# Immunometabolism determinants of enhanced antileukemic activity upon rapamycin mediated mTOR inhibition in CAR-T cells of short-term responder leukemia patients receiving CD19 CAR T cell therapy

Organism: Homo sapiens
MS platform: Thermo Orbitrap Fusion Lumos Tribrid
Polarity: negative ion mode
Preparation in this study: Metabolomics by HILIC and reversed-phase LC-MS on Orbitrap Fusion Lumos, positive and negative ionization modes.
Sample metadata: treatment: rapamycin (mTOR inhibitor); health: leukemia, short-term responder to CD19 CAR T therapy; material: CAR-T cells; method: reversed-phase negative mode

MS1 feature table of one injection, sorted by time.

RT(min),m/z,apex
1.07,987.292,4.4e5
1.07,673.361,4.1e5
1.07,646.856,4.1e5
1.07,908.769,4.0e5
1.07,926.789,4.0e5
1.07,704.807,4.0e5
1.07,554.857,3.8e5
1.07,1062.765,3.7e5
1.07,348.896,3.4e5
1.07,783.330,3.2e5
1.07,1055.280,3.1e5
1.07,486.870,2.8e5
1.07,715.343,2.8e5
1.08,786.926,6.8e5
1.08,930.888,6.7e5
1.08,922.900,5.2e5
1.08,998.875,5.0e5
1.10,880.926,4.7e5
1.10,1120.928,4.6e5
1.10,812.938,4.3e5
1.10,1136.903,4.3e5
1.10,396.891,1.8e5
1.11,321.053,5.6e5
1.11,389.040,4.8e5
1.11,785.096,4.0e5
1.11,717.108,3.1e5
1.11,241.092,2.0e5
1.11,173.104,1.6e5
1.12,531.932,6.8e5
1.12,199.034,5.8e5
1.12,599.920,5.4e5
1.12,349.069,5.1e5
1.12,297.969,5.0e5
1.12,417.012,4.8e5
1.12,365.956,4.7e5
1.12,724.025,4.6e5
1.12,667.907,4.5e5
1.12,172.023,4.1e5
1.12,792.012,3.9e5
1.12,484.999,3.7e5
1.12,275.987,3.5e5
1.12,649.121,3.2e5
1.12,552.986,2.9e5
1.12,609.105,2.9e5
1.12,677.093,2.7e5
1.12,558.049,2.7e5
1.12,190.928,2.7e5
1.12,450.002,2.6e5
1.12,513.146,2.5e5
1.12,433.944,2.5e5
1.12,517.989,2.5e5
1.12,184.916,2.4e5
1.12,411.931,2.0e5
1.12,527.101,2.0e5
1.12,357.974,2.0e5
1.12,595.088,1.9e5
1.12,490.062,1.8e5
1.12,425.962,1.8e5
1.12,235.076,1.7e5
1.12,110.970,1.7e5
1.12,259.073,1.7e5
1.12,479.919,1.6e5
1.12,581.134,1.5e5
1.12,303.914,1.1e5
1.12,431.025,1.1e5
1.13,400.093,5.8e5
1.13,377.009,5.6e5
1.13,656.038,5.5e5
1.13,349.024,4.7e5
1.13,473.130,4.4e5
1.13,281.037,4.0e5
1.13,391.127,3.8e5
1.13,414.093,3.5e5
1.13,541.117,3.5e5
1.13,712.156,3.2e5
1.13,382.014,3.2e5
1.13,757.253,3.2e5
1.13,289.987,3.0e5
1.13,468.080,2.9e5
1.13,507.965,2.7e5
1.13,482.080,2.3e5
1.13,104.035,2.0e5
1.13,536.037,1.9e5
1.13,413.948,1.8e5
1.13,444.997,1.6e5
1.13,575.952,1.4e5
1.13,454.009,1.1e5
1.13,231.932,9.4e4
1.13,154.012,8.1e4
1.13,523.939,7.8e4
1.14,496.096,6.0e5
1.14,222.000,5.4e5
1.14,644.169,5.2e5
1.14,392.111,4.3e5
1.14,564.083,3.8e5
1.14,439.978,2.8e5
1.14,295.050,2.7e5
1.14,632.071,2.6e5
1.14,400.062,2.3e5
1.14,278.043,2.2e5
1.14,474.966,2.1e5
1.14,193.991,1.9e5
1.14,552.139,1.7e5
1.14,378.110,1.6e5
1.14,496.021,1.4e5
1.14,113.036,1.3e5
1.14,538.054,1.3e5
1.14,512.070,1.2e5
1.14,173.926,1.2e5
1.14,586.976,1.2e5
1.14,297.047,1.1e5
1.14,354.996,1.1e5
1.14,129.936,9.9e4
1.14,343.943,9.8e4
1.14,455.952,7.5e4
1.15,292.059,6.7e5
1.15,371.990,5.2e5
1.15,417.155,4.4e5
1.15,287.008,4.3e5
1.15,531.085,4.3e5
1.15,127.051,4.3e5
1.15,575.105,4.2e5
1.15,553.123,4.1e5
1.15,249.022,3.9e5
1.15,451.000,3.3e5
1.15,420.158,3.2e5
1.15,406.979,2.6e5
1.15,338.992,2.5e5
1.15,200.018,2.5e5
1.15,282.036,2.5e5
1.15,186.038,2.2e5
1.15,301.009,2.1e5
1.15,125.007,2.0e5
1.15,643.093,1.9e5
1.15,331.029,1.9e5
1.15,518.987,1.9e5
1.15,546.141,1.7e5
1.15,404.066,1.6e5
1.15,300.081,1.5e5
1.15,146.939,1.5e5
1.15,368.997,1.4e5
1.15,378.132,1.3e5
1.15,470.066,1.3e5
1.15,174.956,1.2e5
1.15,444.083,1.1e5
1.15,540.041,1.0e5
1.15,387.964,1.0e5
1.15,472.054,1.0e5
1.15,313.113,9.1e4
1.15,284.099,8.5e4
1.15,116.921,8.1e4
1.15,106.981,7.4e4
1.16,383.012,6.4e5
1.16,130.051,4.8e5
1.16,223.933,4.5e5
1.16,279.027,3.9e5
1.16,314.097,3.8e5
1.16,154.027,3.8e5
1.16,161.046,3.7e5
1.16,263.925,3.6e5
1.16,301.065,3.5e5
1.16,433.057,3.5e5
1.16,323.979,3.4e5
1.16,118.051,3.4e5
1.16,198.936,3.3e5
1.16,309.047,3.2e5
1.16,336.079,3.2e5
1.16,268.930,3.1e5
1.16,325.125,2.9e5
1.16,427.032,2.7e5
1.16,218.010,2.2e5
1.16,345.960,1.9e5
1.16,345.029,1.7e5
1.16,391.966,1.7e5
1.16,205.922,1.6e5
1.16,411.075,1.3e5
1.16,412.031,1.3e5
1.16,244.963,1.1e5
1.16,125.004,1.0e5
1.16,574.028,9.2e4
1.16,132.923,6.4e5
1.16,253.086,5.3e5
1.16,100.934,5.0e5
1.16,370.088,3.5e5
1.16,403.149,3.4e5
1.16,251.989,3.3e5
1.16,304.071,3.3e5
1.16,102.056,2.8e5
1.16,494.194,2.6e5
1.16,113.024,2.4e5
1.18,114.934,4.3e5
1.18,245.971,3.0e5
1.18,376.102,2.8e5
1.18,118.927,2.5e5
1.18,181.966,2.0e5
1.18,183.971,1.8e5
1.18,225.986,1.1e5
1.18,307.115,9.2e4
1.18,142.975,6.5e5
1.18,465.794,6.0e5
